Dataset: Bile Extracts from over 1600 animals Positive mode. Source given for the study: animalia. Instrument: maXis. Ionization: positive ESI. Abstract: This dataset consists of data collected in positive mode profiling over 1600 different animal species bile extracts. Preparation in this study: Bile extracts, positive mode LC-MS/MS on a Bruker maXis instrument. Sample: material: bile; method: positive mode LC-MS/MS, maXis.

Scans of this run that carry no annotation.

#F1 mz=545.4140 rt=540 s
545.4131 15
429.3473 4
296.8961 4
261.1404 14
252.1141 3
236.1084 4
235.1274 4
234.1195 11
233.1104 100
233.0517 7
226.9480 5
217.1328 4
217.0660 3
216.9219 6
200.9454 3
184.8872 3
179.1323 3
135.0007 6

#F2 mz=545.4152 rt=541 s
295.8615 3
294.8614 3
291.1908 3
274.1382 3
261.1400 6
260.9818 2
253.8848 2
252.8780 4
235.1251 16
234.1156 9
233.1121 100
226.9382 2
226.8810 5
216.9258 7
202.9651 2
200.9513 4
184.8841 3
162.0426 3
158.9598 4
134.9953 7

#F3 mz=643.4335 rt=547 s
643.4241 100
641.5002 4
641.4407 3
605.4666 2
583.5590 4
443.3521 4
411.3484 3
385.2317 9
368.9664 2
359.2228 3
336.9156 2
333.1672 13
333.1299 5
331.1623 2
235.0744 3
234.0785 6
233.0739 50
216.9209 3
200.9447 8
163.1080 2
145.1006 3

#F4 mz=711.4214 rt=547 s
709.5551 4
709.5098 11
709.4499 6
708.5336 4
646.4099 3
645.4376 11
644.4328 31
644.3544 5
644.2556 3
643.4308 100
643.2822 5
643.2219 3
429.2607 3
354.2645 4
315.2223 4
302.0005 3
244.9792 4
243.9392 7
234.0381 3
233.0770 19
233.0385 4
230.9722 3
226.9467 13
200.9560 15
200.9293 5
158.9835 4
158.9610 7

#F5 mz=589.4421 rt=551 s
589.4445 100
587.4863 7
587.4355 14
587.3757 5
476.3895 4
385.1572 4
334.1957 8
333.2028 27
316.8685 6
305.1644 6
304.2661 4
303.1921 4
301.1719 5
277.1212 6
275.1226 13
272.9648 5
256.8994 4
226.9294 4
218.9147 5
216.9263 4
200.9449 10
165.1125 4
132.9845 6

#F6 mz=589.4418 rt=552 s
589.4441 100
587.5270 2
587.4678 6
587.4351 4
334.2078 3
333.2020 12
303.1567 3
279.1509 2
277.1273 2
276.1367 2
275.1354 4
252.8683 4
226.9526 4
216.9187 2
200.9502 2
195.1065 2
158.9631 4
134.9995 3
133.0907 2

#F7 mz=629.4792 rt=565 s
627.4713 12
627.4294 7
627.3777 5
626.6514 4
592.5021 6
591.4816 8
569.3701 8
562.5161 5
562.4626 4
561.5049 19
561.4216 7
560.5018 37
497.4142 4
345.2014 9
336.9193 5
319.1582 12
318.1740 16
317.1722 100
317.0493 5
315.1506 8
286.0075 5
241.0050 4
226.9550 12
218.9143 6
216.9148 6
203.9875 4
200.9325 8
194.0911 4
191.0167 4
176.0632 6
158.9659 9
135.0028 15
107.0474 4

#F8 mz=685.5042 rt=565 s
685.5093 57
683.5212 10
683.4164 7
682.4343 5
651.4681 9
631.4608 6
629.4929 7
616.4979 8
616.4199 5
615.5036 35
613.4874 6
561.3350 5
560.4833 18
403.2388 8
402.2347 26
401.2287 100
321.2388 14
299.2553 7
299.2235 5
281.2350 7
263.2384 12
263.2182 9
226.9488 13
218.9170 14
216.9177 14
213.1802 7
200.9520 16
200.9249 7
190.9215 8
189.1503 7
176.0700 5
158.9648 9
151.1046 6
141.1282 6
133.1015 9
120.9919 5

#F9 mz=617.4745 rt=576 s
617.4774 37
615.5881 6
615.5019 9
615.4404 5
485.3979 6
455.9694 7
361.2396 5
351.2160 5
335.2167 8
334.2009 21
333.2003 100
333.1449 5
311.2988 6
307.2581 6
305.1722 11
280.9494 5
226.9491 12
216.9200 21
209.1140 6
200.9492 9
95.0805 5

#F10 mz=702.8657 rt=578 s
700.5293 3
647.4439 2
592.3882 2
591.3544 3
569.3820 2
479.2656 2
479.2308 2
430.9194 5
417.2520 3
417.2113 2
402.1879 2
401.2310 4
362.9300 6
315.0157 2
294.9359 4
230.9654 3
228.9530 4
227.9534 4
226.9510 100
226.8879 2
216.9248 2
206.8961 4
200.9418 3
176.0602 4
158.9603 25
158.0112 2

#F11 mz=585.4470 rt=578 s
585.4465 100
529.3760 14
529.3404 8
329.1526 5
270.9823 5
261.1269 7
256.9574 7
244.9672 9
233.1130 14
233.0886 6
226.9467 21
200.9659 5
200.9357 6
176.0674 6
174.9586 7
158.9579 10
134.9983 8

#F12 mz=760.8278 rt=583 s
758.5602 4
757.5602 12
757.4349 4
743.3538 4
721.6105 7
697.6534 4
693.5830 5
692.5797 11
692.5295 8
488.8853 5
423.8666 4
420.8843 10
418.2427 4
362.9234 6
354.9087 7
354.8148 5
352.9062 5
352.8768 5
294.9342 6
286.9090 4
286.0470 4
284.9023 5
282.2473 6
270.9767 7
227.9488 8
226.9504 100
218.9192 21
217.9427 5
216.9227 38
200.9480 12
184.0702 12
176.0579 4
175.0445 4
158.9612 13

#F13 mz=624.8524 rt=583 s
623.0312 20
622.4726 5
622.0294 100
558.0251 4
541.0068 4
540.0076 18
539.8969 4
477.9776 13
475.9910 5
455.9788 8
413.9593 6
351.9591 4
341.3511 4
340.3492 6
331.9351 3
327.1849 5
315.1449 6
312.2938 4
311.2833 7
311.2488 4
311.2061 3
309.9476 3
289.9759 3
255.1251 3
226.9506 33
218.9209 9
218.8697 4
217.0848 3
216.9195 15
211.0827 3
209.0997 4
202.9865 3
200.9503 7
175.0277 3
158.9645 17
148.9384 3

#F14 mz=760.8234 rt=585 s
758.5443 8
488.8310 7
485.3708 5
445.2684 5
430.8977 7
422.9415 6
422.9016 5
420.8819 15
420.8463 6
362.9218 13
354.8927 7
354.8551 5
352.8949 32
294.9369 8
286.9637 6
227.9646 10
226.9507 100
218.9170 27
216.9215 42
200.9526 17
200.9227 5
184.0700 21
158.9558 18
148.9415 5

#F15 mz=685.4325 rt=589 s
685.4316 100

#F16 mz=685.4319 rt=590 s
685.4316 100
615.4890 1

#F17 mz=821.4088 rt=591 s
726.4722 4
720.6119 2
687.4429 8
687.3895 5
686.4376 48
686.3405 4
686.2466 5
685.6906 2
685.4359 100
685.2654 3
639.4766 2
618.4164 4
617.4216 4
616.5031 3
582.4584 4
581.4413 7
485.4251 3
485.3773 3
352.8786 2
286.8867 4
226.9510 10
218.9202 3
216.9209 5
200.9543 3
158.9595 13
158.1468 3
156.1347 4
136.0033 2
135.0011 2

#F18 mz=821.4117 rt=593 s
694.6092 5
687.4152 11
686.4349 43
685.4346 100
581.4467 6
566.1215 5
559.4648 6
549.3352 8
425.1353 6
412.8514 6
352.8944 9
342.8813 5
336.9274 6
312.0293 6
260.9538 7
243.9211 6
226.9492 34
218.9167 5
217.0765 7
216.9198 16
158.9648 28
158.9471 8
158.1594 10
157.0742 6
133.9837 5
124.0877 7

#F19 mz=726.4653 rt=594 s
726.4733 2
704.4407 1
688.4522 2
687.4415 12
686.4382 48
685.4343 100
590.4683 1
589.4720 4
588.5244 1
226.9527 2
216.9189 1

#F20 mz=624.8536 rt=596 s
623.0219 17
622.0317 100
621.9083 10
621.8720 8
558.0166 6
555.4398 4
540.0107 24
477.9785 11
476.0007 3
457.9721 4
455.9809 4
413.9705 4
393.9097 3
391.9782 6
353.9551 5
352.8924 4
340.3445 4
329.9493 6
226.9483 41
218.9223 5
216.9227 21
200.9518 10
158.9651 20
134.9972 6

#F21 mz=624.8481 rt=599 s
623.0320 26
622.0295 100
621.9200 17
621.4219 5
557.9942 5
557.9421 6
540.0067 16
487.4101 4
477.9901 12
475.9944 14
455.9875 8
415.9811 6
415.9104 7
413.9720 10
393.9545 5
352.8627 5
340.3481 6
331.9489 5
311.3001 8
309.2677 4
306.9355 5
290.9232 6
287.9468 4
268.2825 5
245.9308 7
233.1166 4
227.9609 4
226.9481 46
219.9216 4
218.9190 14
216.9210 24
216.8828 5
200.9496 18
168.0059 5
158.9622 29
148.9345 7

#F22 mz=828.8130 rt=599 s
826.7517 5
825.7498 7
825.6476 5
756.6104 5
694.5923 8
492.9024 6
489.9723 8
488.8763 10
430.9074 13
429.0123 6
425.9993 6
420.8769 17
354.0261 7
352.8907 10
352.8497 7
316.9044 5
312.9531 5
298.0277 5
294.9351 8
286.9614 6
286.9051 6
285.0148 7
284.9187 5
270.9729 10
226.9513 100
222.9803 6
218.9203 13
216.9207 33
185.9861 5
184.0770 9
176.0358 5
158.9615 20
124.0850 6

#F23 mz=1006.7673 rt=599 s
802.7938 6
605.4540 6
600.8736 6
590.9766 5
590.5270 6
566.8940 9
472.8561 7
460.9330 5
447.9164 11
430.9071 14
362.9271 23
362.8781 8
352.9088 6
336.9356 16
310.9293 9
294.9322 18
284.9058 7
270.9721 21
265.9750 5
226.9507 100
218.9097 9
216.9272 10
200.9543 13
158.9635 15
148.9528 5

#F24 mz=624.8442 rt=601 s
623.0329 27
622.0287 100
621.8445 5
602.0468 5
558.0087 8
541.0111 7
540.0050 29
539.9508 4
478.9907 6
477.9832 13
456.8932 4
455.9961 11
415.9980 5
415.9065 4
393.9572 4
354.9378 4
352.8914 7
351.9651 6
340.3554 7
340.2729 4
331.9632 4
311.2916 5
294.9441 4
289.9309 8
286.0335 4
283.9104 4
270.9503 4
264.2503 4
243.9436 4
226.9524 27
218.9150 8
216.9220 33
200.9500 21
158.9628 29
135.0002 5
125.0275 4

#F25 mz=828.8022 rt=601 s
825.7422 9
764.6386 8
757.5400 6
689.4120 6
623.4372 5
503.5093 5
498.8545 6
496.8436 6
488.8798 7
485.3814 6
483.2566 6
430.9079 7
422.8638 9
421.8894 6
420.8855 21
362.9361 11
362.9083 9
354.8868 8
352.8819 17
336.9056 6
298.0202 6
294.9241 16
270.9681 7
226.9493 100
218.9165 13
218.8932 14
216.9208 66
200.9500 27
200.9287 5
184.0693 8
158.9604 11

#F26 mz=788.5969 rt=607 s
786.5942 5
785.5875 5
722.6075 10
722.5402 4
721.6053 42
721.4947 5
720.6127 100
720.4891 7
536.5576 4
530.8639 4
455.3766 4
419.2496 14
418.2534 26
367.0829 4
362.9264 4
336.9207 13
312.0381 8
310.9146 8
294.9443 6
286.0203 4
270.9682 4
244.9746 8
243.9444 11
243.9267 8
242.9224 4
226.9459 29
216.9193 7
202.9959 4
200.9527 12
184.0756 7
177.0127 4
176.0615 4
176.0310 5
174.9550 5
159.9641 5
120.9768 7

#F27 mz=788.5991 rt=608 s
788.5933 3
785.6168 2
723.6200 2
722.6140 9
721.6124 34
720.6096 100
720.4495 6
720.4023 3
474.3000 2
419.2518 5
418.2505 24
418.2099 7
394.8851 2
380.9638 4
378.9171 2
360.2502 2
360.2267 2
338.2699 3
312.9811 2
310.9258 3
270.9707 3
244.9711 3
243.9765 2
243.9420 6
242.9492 2
226.9520 14
216.9220 2
200.9477 3
184.0791 2
176.0618 2
164.0238 2
158.9620 3
145.9978 2
135.0006 2
120.9835 2
106.9563 2

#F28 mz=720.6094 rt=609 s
720.6036 100
718.6188 8
718.5573 6
717.5520 9
717.4926 5
513.4048 6
457.0699 5
362.9184 9
343.2104 5
339.2545 5
338.2656 11
326.9892 5
315.0008 6
312.0201 7
310.8615 5
269.9708 5
244.9657 13
243.9386 7
227.9421 6
226.9483 27
209.0712 5
200.9508 13
177.0236 5
174.9536 10
158.9664 18
132.9918 5

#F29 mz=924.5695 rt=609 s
722.6290 3
722.5827 3
721.6030 18
721.4953 3
720.6061 28
720.4456 3
586.9599 3
559.9615 3
514.8877 5
419.2799 5
419.2512 4
418.2564 12
379.9047 4
362.9306 4
314.9976 5
270.9759 7
248.9221 3
244.9801 6
243.9328 4
226.9487 100
222.9776 4
216.9226 3
158.9616 78

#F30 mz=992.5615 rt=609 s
722.6085 5
721.6113 12
721.5664 8
721.5060 3
720.6093 34
718.7741 3
608.8733 3
588.7659 2
554.2133 2
498.9092 3
472.8948 3
462.8716 3
448.9306 3
448.8916 3
447.8817 3
430.9158 5
419.2570 7
418.2546 16
418.1905 4
378.9011 5
362.9220 5
354.8940 2
352.8918 4
336.9118 2
313.0315 3
312.0464 3
295.9327 3
294.9437 9
294.9140 6
270.9726 3
228.9155 2
226.9490 100
226.8951 4
158.9606 14
107.9649 2

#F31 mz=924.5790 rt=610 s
920.6877 3
722.6199 4
721.6208 13
720.6183 28
720.5357 3
720.4933 4
642.4692 3
582.8666 3
520.9548 3
448.9266 3
448.0187 3
447.8611 3
446.8845 3
430.9159 3
418.9250 3
418.2495 15
380.9612 7
336.9382 7
325.2173 3
310.9318 5
284.9754 3
270.9865 3
259.9716 2
244.9775 4
243.9507 4
227.9506 3
227.9273 3
226.9501 100
218.9265 3
216.9357 4
200.9550 4
158.9616 58
158.9270 4
120.9864 3

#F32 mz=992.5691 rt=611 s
722.6314 6
722.5668 3
721.6255 11
721.5264 3
720.6104 18
720.5143 4
583.3190 3
518.9669 3
515.8811 2
513.4112 3
486.2437 2
430.9051 7
419.2634 5
418.2560 17
404.9155 5
378.9100 2
362.9280 7
352.9022 3
312.0386 4
294.9409 18
270.9700 4
227.9519 7
226.9509 100
226.8757 2
218.9139 3
216.9289 2
200.9498 6
199.7713 3
162.0484 3
159.0105 2
158.9623 19
135.0093 3

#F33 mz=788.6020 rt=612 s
786.7044 2
785.6523 2
785.5875 3
723.6304 3
722.6164 13
722.5635 9
722.5012 3
721.6171 63
721.5037 3
720.6129 100
720.4034 3
531.3574 3
513.4317 3
448.8913 2
419.2699 5
418.2537 26
400.2507 2
400.1759 2
362.9343 2
360.2527 3
336.9246 2
311.9979 3
274.9137 3
255.9889 2
243.9481 4
226.9489 14
216.9205 7
200.9503 4
176.9877 3
176.0647 4
176.0218 3
174.9541 3
174.9310 2
158.9595 6
127.0856 3
120.9838 4

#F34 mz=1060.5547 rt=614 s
1043.8702 2
924.6132 2
770.8536 3
721.5492 4
720.9056 2
720.6078 8
720.5496 5
689.5721 3
654.8089 3
617.4307 3
591.4975 4
516.9332 4
515.9721 3
514.8878 2
462.8692 2
447.9097 2
437.1799 3
430.9073 4
430.8141 2
419.2605 4
419.2118 4
418.2426 5
378.8888 3
362.9260 15
321.1475 2
301.2123 3
294.9234 6
270.9622 3
262.9454 3
226.9497 100
226.9068 4
218.9278 5
216.9205 4
200.9427 3
158.9626 13

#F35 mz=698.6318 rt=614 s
680.6339 8
680.5880 9
663.5353 13
662.6121 6
646.6022 5
430.9144 8
417.2507 6
396.3051 7
382.3605 7
362.8964 6
352.9014 5
298.2732 8
298.0226 5
294.9382 5
294.9092 6
281.2744 7
280.2603 14
268.2543 5
263.2448 5
262.2489 16
258.9557 5
227.9535 6
226.9487 100
219.0174 5
216.9214 13
158.9625 45
95.0674 5

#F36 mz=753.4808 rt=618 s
619.5387 9
619.4984 11
618.5175 49
618.4257 4
618.3090 3
617.5096 100
617.3603 4
617.2933 3
443.1941 3
336.8670 3
317.1421 3
301.2177 3
270.9733 7
226.9516 5
169.0183 3
158.9622 5
156.0119 3
151.0296 3
135.0034 4

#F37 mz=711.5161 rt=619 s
708.5786 2
645.5369 11
644.5269 32
644.0204 2
643.5245 100
643.4089 11
643.1902 2
608.3921 3
584.5596 2
438.8700 2
327.2253 2
301.2152 2
226.9565 3
226.9350 2
216.9065 2
216.8886 2
200.9432 4

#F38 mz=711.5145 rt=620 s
709.6021 2
708.6016 3
646.5463 3
645.5319 11
645.4540 2
645.4044 2
644.5309 44
644.3834 5
643.5247 100
643.3787 4
643.2106 2
379.9229 2
336.9257 2
327.2281 6
312.9274 2
270.9572 3
244.9877 2
226.9495 5
216.9252 2
200.9535 7
192.1121 2
188.2378 2
175.0355 2
174.9441 2
158.9599 4
132.0009 2

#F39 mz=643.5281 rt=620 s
643.5251 100
641.4820 10
603.4121 6
361.2369 5
333.2079 15
261.1489 6
226.9435 6
216.9278 5
200.9547 11
176.0592 9
158.9692 7

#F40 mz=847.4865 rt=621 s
845.6304 20
845.5818 13
720.6246 6
644.5211 10
643.5327 18
430.9052 8
404.9129 6
349.2067 6
344.8758 6
336.9369 8
330.8571 5
329.2545 7
297.0944 9
279.0810 10
279.0599 12
236.9295 6
228.9480 6
226.9506 100
203.0613 7
200.9537 9
158.9601 67
148.0233 6
145.0587 6
